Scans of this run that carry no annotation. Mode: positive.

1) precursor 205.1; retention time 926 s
minor (0-25%): 81.1	85.0	121.1	128.1	149.0	187.1
major (25-100%): 123.1

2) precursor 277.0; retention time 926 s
minor (0-25%): 151.1	179.1	189.0	247.2	277.1
major (25-100%): 235.2	277.1	277.2

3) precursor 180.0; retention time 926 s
major (25-100%): 73.0	136.1	180.1

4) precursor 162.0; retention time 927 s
minor (0-25%): 57.9	70.1	72.0	77.9	88.1	99.0	117.1	132.1	144.1
major (25-100%): 73.0	116.1	146.1	162.1	162.1

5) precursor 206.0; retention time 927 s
major (25-100%): 206.1

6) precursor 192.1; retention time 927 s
minor (0-25%): 192.1
major (25-100%): 133.1

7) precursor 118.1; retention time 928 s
minor (0-25%): 59.1	59.9	61.9	72.9	87.9
major (25-100%): 58.1	76.9	118.1

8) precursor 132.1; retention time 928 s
minor (0-25%): 61.9	73.9	89.9	103.0
major (25-100%): 62.9	90.9	104.0

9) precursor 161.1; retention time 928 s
minor (0-25%): 103.1	105.1	118.1	119.1	133.1	145.1
major (25-100%): 91.1	146.1	161.1

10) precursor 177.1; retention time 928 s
minor (0-25%): 57.9	65.0	72.9	99.0	107.1	121.0	149.0	161.1	177.1
major (25-100%): 59.9	94.9	135.9

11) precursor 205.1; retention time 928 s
minor (0-25%): 149.0	205.1	205.1
major (25-100%): 123.1

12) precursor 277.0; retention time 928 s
minor (0-25%): 129.9	235.2
major (25-100%): 235.2	277.1	277.1	277.2

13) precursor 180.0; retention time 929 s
minor (0-25%): 51.9	53.9
major (25-100%): 108.1	120.1	136.1	180.1

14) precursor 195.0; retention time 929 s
minor (0-25%): 51.0	65.0	121.1	149.1	149.1	167.1	195.2
major (25-100%): 77.0	89.1	93.0	95.0	121.0	167.1	195.1

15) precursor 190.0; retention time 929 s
major (25-100%): 190.1

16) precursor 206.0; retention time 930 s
major (25-100%): 73.0	206.1

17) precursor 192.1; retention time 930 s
major (25-100%): 192.1

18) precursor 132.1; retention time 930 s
minor (0-25%): 55.9	61.9	72.9	90.9	104.0
major (25-100%): 62.9

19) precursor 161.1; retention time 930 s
minor (0-25%): 85.0	133.1
major (25-100%): 91.1	105.1	119.1	133.1	161.1	161.1	161.1

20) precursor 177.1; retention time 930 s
minor (0-25%): 59.9	65.0	77.0	81.1	91.1	94.9	135.1	149.0	149.0	177.1
major (25-100%): 94.9	135.9	177.1

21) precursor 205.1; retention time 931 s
minor (0-25%): 121.1
major (25-100%): 93.1	123.1	123.1	149.0	205.1	205.2

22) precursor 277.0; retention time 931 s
minor (0-25%): 57.0	173.1
major (25-100%): 127.9	277.1	277.2	277.2

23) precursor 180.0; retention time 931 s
minor (0-25%): 180.1
major (25-100%): 51.9	139.0	180.2

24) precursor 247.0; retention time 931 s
major (25-100%): 124.1	247.1	247.2

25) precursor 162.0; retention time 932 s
minor (0-25%): 58.9	72.0	88.1	131.1	133.1	146.1	162.1
major (25-100%): 70.1	73.0	116.1	147.1	162.1	162.1	162.1

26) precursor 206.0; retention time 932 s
major (25-100%): 73.0	123.1

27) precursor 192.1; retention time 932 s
major (25-100%): 64.9	73.0	105.1	106.0	192.2

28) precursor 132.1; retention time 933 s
minor (0-25%): 55.9	61.9	63.9	71.9	72.9	90.9	90.9	131.9
major (25-100%): 62.9	104.0

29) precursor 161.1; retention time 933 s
minor (0-25%): 85.0	91.1	161.1	161.1
major (25-100%): 105.1	146.1	161.1

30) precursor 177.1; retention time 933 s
minor (0-25%): 57.9	91.1	97.0	101.0	177.1	177.2
major (25-100%): 94.9	135.9	149.0	177.1

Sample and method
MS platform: ABI Sciex 5600 TripleTOF
Preparation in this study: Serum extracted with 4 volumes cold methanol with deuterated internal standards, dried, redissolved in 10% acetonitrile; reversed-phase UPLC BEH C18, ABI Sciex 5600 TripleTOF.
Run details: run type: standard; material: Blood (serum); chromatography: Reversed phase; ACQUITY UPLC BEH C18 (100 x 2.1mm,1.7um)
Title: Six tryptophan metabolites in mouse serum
